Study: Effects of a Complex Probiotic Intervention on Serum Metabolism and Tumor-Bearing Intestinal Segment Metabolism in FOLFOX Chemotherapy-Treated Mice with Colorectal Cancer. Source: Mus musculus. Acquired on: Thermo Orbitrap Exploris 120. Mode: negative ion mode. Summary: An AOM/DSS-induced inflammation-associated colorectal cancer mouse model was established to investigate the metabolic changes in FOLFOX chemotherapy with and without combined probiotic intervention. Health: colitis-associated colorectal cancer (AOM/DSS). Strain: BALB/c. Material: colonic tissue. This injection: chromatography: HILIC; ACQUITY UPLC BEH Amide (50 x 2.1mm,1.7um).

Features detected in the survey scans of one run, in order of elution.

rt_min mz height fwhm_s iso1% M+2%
3.59 481.039 1.8e5 7 - -
3.59 538.010 1.7e5 7 - -
3.60 218.066 8.8e5 3 - -
3.60 197.033 4.5e5 3 - -
3.60 211.083 2.2e5 4 - -
3.61 145.050 3.3e5 3 - -
3.61 188.067 1.7e5 3 - -
3.62 243.061 2.0e5 3 - -
3.62 166.062 1.9e5 5 - -
3.62 248.064 1.8e5 4 - -
3.62 167.065 1.5e5 3 - -
3.63 254.014 8.8e5 12 - -
3.63 236.004 3.3e5 13 - -
3.63 231.098 2.7e5 4 - -
3.64 77.054 7.4e5 3 - -
3.64 120.038 3.1e5 3 - -
3.64 262.954 2.7e5 14 - -
3.64 102.027 2.0e5 5 - -
3.64 365.030 1.6e5 11 - -
3.65 131.035 1.2e6 3 - -
3.65 283.028 2.8e5 4 - -
3.65 344.957 2.6e5 7 - -
3.65 360.988 2.4e5 7 - -
3.67 359.118 1.8e6 3 - -
3.67 73.029 1.5e6 5 - -
3.67 367.104 1.4e6 3 15 7
3.67 217.029 7.6e5 3 - -
3.67 99.008 5.0e5 5 - -
3.67 324.049 3.9e5 4 - -
3.67 383.113 3.1e5 4 - -
3.67 321.079 2.4e5 3 - -
3.67 120.029 1.6e5 3 - -
3.67 124.007 1.6e5 3 - -
3.68 480.121 2.0e6 4 14 -
3.68 195.050 1.9e6 5 7 -
3.68 298.113 1.2e6 3 14 -
3.68 200.032 7.6e5 4 - -
3.68 113.035 6.3e5 4 - -
3.68 87.008 6.2e5 11 - -
3.68 225.061 6.1e5 3 - -
3.68 399.003 5.2e5 2 - -
3.68 362.084 5.0e5 3 - -
3.68 562.124 5.0e5 3 - -
3.68 299.016 3.5e5 5 - -
3.68 218.139 3.4e5 3 - -
3.68 366.107 3.3e5 3 - -
3.68 502.102 3.1e5 2 - -
3.68 504.082 3.0e5 3 - -
3.68 586.085 2.9e5 5 - -
3.68 76.039 2.6e5 3 - -
3.68 496.095 2.4e5 3 - -
3.68 177.040 2.4e5 10 - -
3.68 159.029 2.1e5 5 - -
3.68 261.144 2.0e5 3 - -
3.68 72.993 2.0e5 5 - -
3.68 135.029 1.7e5 7 - -
3.68 356.993 1.6e5 2 - -
3.68 125.024 1.6e5 3 - -
3.68 484.166 1.6e5 3 - -
3.68 330.058 1.6e5 4 - -
3.69 154.062 1.1e6 5 8 -
3.69 753.280 1.1e6 2 - -
3.69 420.100 4.3e5 3 - -
3.69 402.163 3.9e5 3 - -
3.69 475.241 3.8e5 3 - -
3.69 361.136 3.5e5 3 - -
3.69 388.147 2.6e5 3 - -
3.69 240.036 1.7e5 4 - -
3.69 353.071 1.7e5 3 - -
3.70 253.008 2.0e6 4 - -
3.70 655.220 1.9e6 3 22 -
3.70 428.107 1.8e6 3 12 -
3.70 832.297 1.7e6 3 32 -
3.70 319.090 1.3e6 4 - -
3.70 171.006 1.3e6 4 - -
3.70 830.319 1.3e6 3 31 -
3.70 595.199 9.5e5 3 24 -
3.70 657.198 8.0e5 3 34 -
3.70 912.321 6.5e5 3 - -
3.70 318.095 5.9e5 3 - -
3.70 914.299 5.3e5 3 - -
3.70 414.092 4.8e5 4 - -
3.70 739.202 4.3e5 3 42 -
3.70 513.196 4.1e5 3 - -
3.70 400.097 4.0e5 3 - -
3.70 852.301 3.9e5 3 - -
3.70 247.129 3.8e5 3 - -
3.70 575.196 3.8e5 3 - -
3.70 677.202 3.6e5 3 - -
3.70 256.094 3.5e5 3 - -
3.70 597.178 3.4e5 3 30 -
3.70 197.021 3.2e5 4 - -
3.70 576.192 3.1e5 3 - -
3.70 155.020 2.9e5 3 - -
3.70 279.024 2.8e5 3 - -
3.70 679.180 2.3e5 3 44 -
3.70 192.988 1.8e5 3 - -
3.70 367.170 1.7e5 3 - -
3.70 458.126 1.5e5 3 - -
3.71 147.029 1.7e6 5 - -
